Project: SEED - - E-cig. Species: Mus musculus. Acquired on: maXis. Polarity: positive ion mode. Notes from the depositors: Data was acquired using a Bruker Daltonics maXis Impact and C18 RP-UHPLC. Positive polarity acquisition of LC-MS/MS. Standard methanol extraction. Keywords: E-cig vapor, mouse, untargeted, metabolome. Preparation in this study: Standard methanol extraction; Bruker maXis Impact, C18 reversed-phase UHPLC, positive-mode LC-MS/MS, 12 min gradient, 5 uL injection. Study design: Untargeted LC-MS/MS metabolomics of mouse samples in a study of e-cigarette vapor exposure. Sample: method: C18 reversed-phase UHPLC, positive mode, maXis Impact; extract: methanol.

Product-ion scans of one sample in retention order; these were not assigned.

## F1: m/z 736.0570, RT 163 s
115.035:12 130.999:13 149.011:4 377.017:7 602.020:3 622.030:24 623.035:3 644.010:100 645.012:13

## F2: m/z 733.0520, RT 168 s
115.034:10 130.998:12 149.011:10 223.049:2 377.017:16 386.020:2 602.025:4 622.029:33 623.027:5 644.010:100 645.011:6

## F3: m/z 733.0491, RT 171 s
112.988:3 115.034:10 131.001:14 132.003:3 149.007:6 377.012:13 602.023:5 622.029:37 623.029:7 641.004:3 644.012:100 645.015:9

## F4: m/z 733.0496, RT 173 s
115.034:13 130.999:16 149.010:10 167.022:3 377.018:21 602.024:7 622.029:37 623.030:5 644.011:100 645.012:10

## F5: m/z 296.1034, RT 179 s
125.013:100 127.010:30 129.068:6 151.027:7 154.076:10 163.028:7 165.009:11 179.060:30 181.059:5 189.044:5 202.037:5 207.055:15 209.054:6 278.091:7

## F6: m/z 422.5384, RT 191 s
82.976:5 98.974:8 100.988:5 112.989:15 131.000:100 149.010:62 167.019:9 289.941:6 331.955:6 333.943:4 351.960:9 393.967:10 413.978:4 415.973:6

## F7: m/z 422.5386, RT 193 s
98.973:11 100.988:7 112.990:14 131.000:100 132.004:6 149.010:57 151.007:8 167.021:6 287.943:5 331.955:6 351.956:5 373.961:5 393.970:17 413.974:8

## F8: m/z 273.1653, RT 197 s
120.910:5 130.999:11 134.989:4 142.965:6 149.009:6 179.982:4 182.946:4 273.166:100

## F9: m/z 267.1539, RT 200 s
86.974:5 98.979:3 100.989:3 112.988:7 131.000:100 132.002:3 149.010:55 167.017:4 177.005:34 195.015:9 267.153:20

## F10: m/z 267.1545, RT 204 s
98.975:6 112.988:6 130.999:100 131.999:3 149.010:36 167.020:5 177.006:37 195.014:9 267.155:32

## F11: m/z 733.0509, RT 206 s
115.036:9 130.999:24 149.010:9 167.024:6 377.018:22 386.021:4 602.024:10 622.029:67 623.024:10 640.997:4 644.010:100 645.009:11

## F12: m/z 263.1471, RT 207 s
112.990:5 113.058:100 114.060:9 131.000:36 134.990:4 149.010:13 153.001:4 164.983:3 167.020:5 168.972:4 186.984:4 261.132:3

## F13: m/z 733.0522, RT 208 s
115.035:8 131.000:16 149.011:10 377.015:13 386.025:2 602.017:3 622.032:36 623.036:3 644.011:100 645.012:10

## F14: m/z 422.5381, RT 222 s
98.973:8 112.990:12 130.999:100 149.010:44 167.021:8 247.928:4 288.984:3 331.954:5 351.962:3 371.965:4 393.974:8 395.965:6 413.976:5 415.978:4

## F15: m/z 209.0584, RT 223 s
105.012:21 105.032:100 106.035:7 113.018:6 115.034:6 117.010:15 123.020:20 130.997:6 131.029:4 135.021:18 137.034:4 143.028:5 149.056:39 161.037:10

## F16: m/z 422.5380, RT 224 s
82.980:4 98.975:9 112.988:12 131.000:100 132.004:4 149.011:43 167.022:5 245.935:5 331.950:5 351.957:5 373.962:5 393.964:6 413.974:5 415.967:7

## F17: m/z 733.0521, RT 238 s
115.033:9 130.999:19 149.010:7 167.020:3 377.017:17 602.022:3 622.029:38 623.036:5 644.010:100 645.013:7

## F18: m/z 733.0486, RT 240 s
115.036:19 131.000:25 149.008:11 377.014:15 397.025:5 602.023:5 622.026:35 623.027:5 641.000:4 644.011:100 645.010:9

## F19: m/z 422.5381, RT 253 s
98.974:12 100.989:6 112.989:16 131.000:100 132.002:5 149.010:49 150.014:4 167.020:8 246.919:4 331.953:6 377.014:4 393.966:10 413.976:6 415.966:6

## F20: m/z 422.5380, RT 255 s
98.974:10 100.989:4 112.990:20 131.000:100 149.010:57 167.021:7 247.927:4 269.938:5 289.944:4 331.955:7 351.953:4 377.014:6 393.969:13 413.973:4

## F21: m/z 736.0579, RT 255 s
115.035:8 131.000:10 149.009:4 377.014:7 602.025:4 622.029:20 623.031:5 644.010:100 645.015:16 646.021:2

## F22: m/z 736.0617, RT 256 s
115.034:9 130.999:16 149.010:5 377.016:12 540.011:2 602.026:2 603.022:2 622.028:33 623.029:2 643.924:3 644.011:100 645.015:12

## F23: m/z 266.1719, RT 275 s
112.988:6 131.000:100 134.993:6 149.011:34 167.023:6 177.005:23 195.018:7

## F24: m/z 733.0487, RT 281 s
115.036:13 130.999:27 149.007:10 151.007:3 377.017:23 602.026:7 622.028:52 623.028:8 644.009:100 645.014:13

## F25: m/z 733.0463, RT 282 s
115.034:13 131.000:16 149.009:8 377.016:17 602.017:5 622.030:29 623.034:6 644.011:100 645.017:8

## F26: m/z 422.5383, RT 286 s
56.966:4 98.972:8 112.989:21 131.000:100 132.003:4 149.010:47 167.020:11 223.046:5 245.937:4 290.928:6 331.953:7 351.953:5 393.970:11 413.969:7

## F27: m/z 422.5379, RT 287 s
98.974:12 112.989:12 116.982:4 131.000:100 132.004:5 149.009:39 150.014:4 167.022:4 289.941:4 331.955:7 351.966:4 393.971:9 413.976:5 415.973:9

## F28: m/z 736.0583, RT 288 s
115.034:12 130.999:12 149.009:10 151.002:4 377.016:15 602.021:3 622.027:25 623.035:7 641.011:2 644.010:100 645.017:13 646.015:2

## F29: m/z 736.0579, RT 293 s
115.034:14 130.999:10 149.009:7 151.009:4 377.014:15 386.026:2 602.026:4 622.031:29 623.031:7 644.011:100 645.015:14 646.017:3

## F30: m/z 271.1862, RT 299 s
98.974:8 112.990:9 131.000:100 149.011:31 151.971:7 167.022:5 177.005:38 195.016:5 271.183:12

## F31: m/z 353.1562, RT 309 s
130.999:26 149.008:19 166.976:12 167.023:3 168.974:3 184.987:8 186.987:2 223.047:13 224.048:3 261.018:2 353.156:100

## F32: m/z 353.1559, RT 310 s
131.000:29 149.010:11 166.975:14 167.981:3 168.974:5 184.988:7 186.986:2 223.047:21 224.049:2 259.023:3 353.156:100

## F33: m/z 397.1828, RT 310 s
131.000:12 151.006:9 262.999:5 311.149:7 397.183:100

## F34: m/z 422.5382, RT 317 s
58.960:4 82.978:5 98.974:8 100.989:5 112.990:9 130.999:100 149.010:45 167.018:7 290.926:4 329.959:5 351.961:4 393.964:10 413.982:4 415.977:4

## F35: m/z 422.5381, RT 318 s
82.980:6 98.974:9 112.989:14 130.999:100 149.010:52 167.022:7 290.920:5 297.992:5 331.956:7 351.959:5 353.957:5 393.970:19 413.976:9 415.974:6

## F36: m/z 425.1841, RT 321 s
82.979:6 98.974:16 112.989:13 131.000:100 149.010:40 151.007:5 289.940:5 313.091:5 321.138:7 331.952:7 373.954:5 393.971:9 413.981:5 415.969:8

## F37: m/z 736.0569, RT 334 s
115.034:10 131.000:13 149.011:6 151.004:7 167.022:3 377.018:11 386.018:2 602.016:2 622.032:24 623.032:3 644.011:100 645.012:14

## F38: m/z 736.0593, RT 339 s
115.034:10 131.000:10 149.010:5 151.004:4 169.017:3 377.011:6 622.029:15 644.013:100 645.016:14

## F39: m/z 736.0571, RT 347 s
112.991:5 115.033:21 131.000:17 149.009:11 151.003:6 377.015:20 437.193:4 622.026:28 640.996:4 643.937:5 644.009:100 645.011:15

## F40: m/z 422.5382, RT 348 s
82.980:5 98.976:7 100.989:5 112.990:13 131.000:100 149.011:56 167.019:9 245.934:4 267.939:5 309.949:4 351.957:5 371.967:4 393.970:8 413.973:8

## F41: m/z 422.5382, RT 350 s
98.975:9 112.990:17 131.000:100 149.010:47 167.019:5 289.943:5 311.942:5 331.953:6 333.948:5 351.960:5 393.974:8 395.968:5 413.970:5 415.976:8

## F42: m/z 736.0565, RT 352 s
115.034:8 130.999:7 377.014:7 602.025:4 622.028:19 644.011:100 645.014:18 646.018:4

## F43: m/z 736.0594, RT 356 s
115.034:9 131.000:8 149.009:6 377.016:10 602.029:3 622.029:20 623.037:3 644.011:100 645.015:8

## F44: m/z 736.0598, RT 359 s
115.034:13 131.000:9 149.009:5 151.004:4 184.068:2 377.010:5 622.030:14 644.012:100 645.012:10

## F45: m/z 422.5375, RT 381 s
100.989:6 112.990:16 130.999:100 149.010:51 151.007:6 167.022:8 289.948:5 319.990:5 331.949:6 351.954:6 353.955:5 393.969:10 413.974:5 415.974:8

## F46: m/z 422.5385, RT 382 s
98.974:5 100.985:4 112.990:13 131.000:100 134.994:5 149.009:48 167.022:13 287.947:5 311.944:5 331.952:5 351.957:5 393.967:6 413.974:6 415.969:9

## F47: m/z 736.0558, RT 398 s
115.034:10 131.000:13 184.072:4 377.012:5 622.031:18 644.011:100 645.013:20 646.010:4

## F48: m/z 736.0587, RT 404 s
115.035:6 131.001:6 184.073:9 377.016:5 622.032:25 644.009:100 645.011:15 646.026:4

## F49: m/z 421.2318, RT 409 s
112.989:19 131.000:100 146.981:38 149.010:40 167.020:8 203.041:6 221.054:28 321.143:63 322.148:10 331.951:7 393.964:14 413.981:6 419.185:19 421.230:65

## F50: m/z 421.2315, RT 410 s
98.973:6 100.990:5 112.989:20 131.000:100 149.010:36 151.008:5 167.022:9 311.944:5 329.962:6 351.953:5 393.971:12 413.979:12 415.977:5 421.232:8

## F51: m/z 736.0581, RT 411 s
115.034:8 130.998:7 149.014:4 184.074:4 377.017:5 622.032:18 644.010:100 645.021:9

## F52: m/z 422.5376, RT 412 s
56.966:4 100.989:8 112.989:19 131.000:100 146.978:6 149.011:39 167.022:6 247.928:5 269.938:7 289.934:5 331.951:7 393.970:14 413.982:9 415.972:10

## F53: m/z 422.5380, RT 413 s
98.973:11 100.990:6 112.991:9 130.999:100 132.011:4 134.991:4 149.011:53 167.021:9 312.944:5 331.951:7 351.961:6 373.960:4 393.972:6 395.965:6

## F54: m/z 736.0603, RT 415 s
115.035:16 130.999:8 151.007:6 184.070:5 377.011:5 622.026:12 644.012:100 645.011:18

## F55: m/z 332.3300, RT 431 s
91.053:63 92.056:5 240.267:100 241.271:20 242.273:2 332.331:95

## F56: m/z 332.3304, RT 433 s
91.053:65 92.056:5 240.268:100 241.270:21 332.330:92

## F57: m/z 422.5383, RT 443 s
58.961:10 98.975:17 112.991:11 131.000:100 132.001:8 149.010:63 167.020:12 289.945:8 312.943:7 331.954:19 393.970:9 413.978:10

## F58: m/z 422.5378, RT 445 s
82.979:8 112.987:14 131.000:100 149.010:41 167.021:12 279.005:10 331.951:9 393.976:10

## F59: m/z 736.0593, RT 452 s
184.073:20 377.017:4 622.031:7 644.010:100 645.011:20

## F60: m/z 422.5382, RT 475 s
98.974:24 112.987:31 130.997:100 149.011:77 393.976:30 415.973:23
